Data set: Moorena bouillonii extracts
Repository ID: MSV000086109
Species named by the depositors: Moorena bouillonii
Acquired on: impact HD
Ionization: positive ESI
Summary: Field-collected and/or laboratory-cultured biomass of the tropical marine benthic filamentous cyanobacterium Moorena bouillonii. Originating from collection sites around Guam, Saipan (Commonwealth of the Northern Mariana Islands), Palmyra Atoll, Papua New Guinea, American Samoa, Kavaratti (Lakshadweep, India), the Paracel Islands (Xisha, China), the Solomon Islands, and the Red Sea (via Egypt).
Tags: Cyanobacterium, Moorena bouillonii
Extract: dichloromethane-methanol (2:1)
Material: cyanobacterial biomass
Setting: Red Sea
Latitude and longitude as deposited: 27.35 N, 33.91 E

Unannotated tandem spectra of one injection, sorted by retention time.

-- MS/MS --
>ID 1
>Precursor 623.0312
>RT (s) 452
mz | Height
:-: | :-:
623.0317 | 999
540.0034 | 938
477.9850 | 340
558.0156 | 300
393.9627 | 201
475.9909 | 188
455.9819 | 188
415.9662 | 131
331.9442 | 121
541.0068 | 107
413.9708 | 103
351.9506 | 73
289.9299 | 69
457.9787 | 50
353.9461 | 44
287.9343 | 43
290.9162 | 42
478.9814 | 41
333.9393 | 40
395.9580 | 39

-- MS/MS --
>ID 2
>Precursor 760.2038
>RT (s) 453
mz | Height
:-: | :-:
355.0609 | 999
299.0495 | 647
223.0471 | 483
356.0607 | 433
371.0928 | 367
284.9966 | 281
757.5638 | 248
225.0262 | 216
758.5630 | 206
357.0567 | 195
429.0838 | 181
281.0353 | 165
372.0919 | 162
297.0695 | 142
300.0521 | 130
282.0388 | 128
373.0883 | 123
359.0177 | 118
224.0456 | 111
301.0480 | 106
266.9847 | 91
341.0083 | 82
430.0861 | 79
285.9987 | 68
361.0170 | 62
431.0816 | 59
298.0703 | 54
286.9904 | 54

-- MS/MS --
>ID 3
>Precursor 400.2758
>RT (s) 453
mz | Height
:-: | :-:
400.2759 | 999
130.0963 | 71

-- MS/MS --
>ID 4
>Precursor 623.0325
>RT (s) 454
mz | Height
:-: | :-:
623.0316 | 999
540.0042 | 881
477.9862 | 335
558.0136 | 281
475.9903 | 213
393.9636 | 201
455.9823 | 179
413.9709 | 119
415.9649 | 115
541.0054 | 96
331.9434 | 95
351.9511 | 71
289.9303 | 69
457.9789 | 56
373.9566 | 44
290.9158 | 39
311.9377 | 38
395.9576 | 36
329.9472 | 36
353.9455 | 36
245.9224 | 34

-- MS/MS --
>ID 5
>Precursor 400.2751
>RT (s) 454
mz | Height
:-: | :-:
400.2756 | 999
184.8678 | 42
100.0833 | 35
398.2650 | 34

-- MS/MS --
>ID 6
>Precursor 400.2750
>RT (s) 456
mz | Height
:-: | :-:
400.2746 | 999
100.0842 | 43
398.2689 | 42
209.0559 | 40

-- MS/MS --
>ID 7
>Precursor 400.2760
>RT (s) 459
mz | Height
:-: | :-:
400.2754 | 999
398.2581 | 30

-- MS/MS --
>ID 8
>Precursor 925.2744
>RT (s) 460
mz | Height
:-: | :-:
355.0616 | 999
356.0622 | 371
371.0929 | 362
429.0827 | 341
359.0207 | 290
372.0949 | 244
299.0489 | 240
357.0601 | 235
284.9957 | 164
430.0833 | 159
360.0192 | 154
445.1139 | 145
223.0469 | 124
373.0883 | 110
431.0809 | 100
225.0286 | 93
300.0501 | 91
281.0385 | 81
361.0204 | 77
297.0683 | 71
149.0217 | 70
446.1190 | 69
239.0815 | 60
301.0448 | 52
358.0627 | 50
341.0076 | 49
167.0323 | 44
266.9885 | 42

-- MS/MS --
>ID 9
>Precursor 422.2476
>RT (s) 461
mz | Height
:-: | :-:
114.0997 | 999
422.2418 | 179
184.1124 | 119
193.0646 | 104
137.0307 | 67
237.0910 | 58
115.1015 | 57
71.9491 | 51
319.1417 | 51
221.0988 | 50
378.2919 | 49

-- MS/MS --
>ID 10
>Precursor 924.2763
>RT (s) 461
mz | Height
:-: | :-:
355.0615 | 999
371.0941 | 491
356.0614 | 427
359.0199 | 427
299.0486 | 334
429.0828 | 287
357.0591 | 237
223.0456 | 190
360.0197 | 189
372.0940 | 179
445.1168 | 176
430.0838 | 173
281.0389 | 162
167.0340 | 157
341.0106 | 157
284.9950 | 147
431.0805 | 130
373.0831 | 113
300.0493 | 85
503.1048 | 81
503.3046 | 81
297.0678 | 78
149.0200 | 72
358.0614 | 70
921.5618 | 70
630.4124 | 67
225.0287 | 61
361.0185 | 58

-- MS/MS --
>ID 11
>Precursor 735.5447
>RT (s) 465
mz | Height
:-: | :-:
735.5468 | 999
733.5909 | 37
733.5449 | 36
210.1309 | 30

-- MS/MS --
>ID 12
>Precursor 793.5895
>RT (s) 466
mz | Height
:-: | :-:
793.5873 | 999
775.5735 | 430
776.5845 | 305
216.0703 | 232
557.3686 | 200
489.3027 | 180
283.1285 | 173
625.4324 | 144
761.5662 | 143
421.2436 | 135
791.5774 | 132
351.1980 | 123
693.4951 | 119
284.1366 | 113
487.3244 | 112
369.2008 | 109
233.0722 | 107
762.5536 | 103
626.4404 | 102
301.1412 | 99
777.5872 | 92
419.2575 | 88
488.3334 | 84
248.0618 | 82
790.5986 | 81
531.3498 | 80
437.2716 | 80
707.5112 | 69
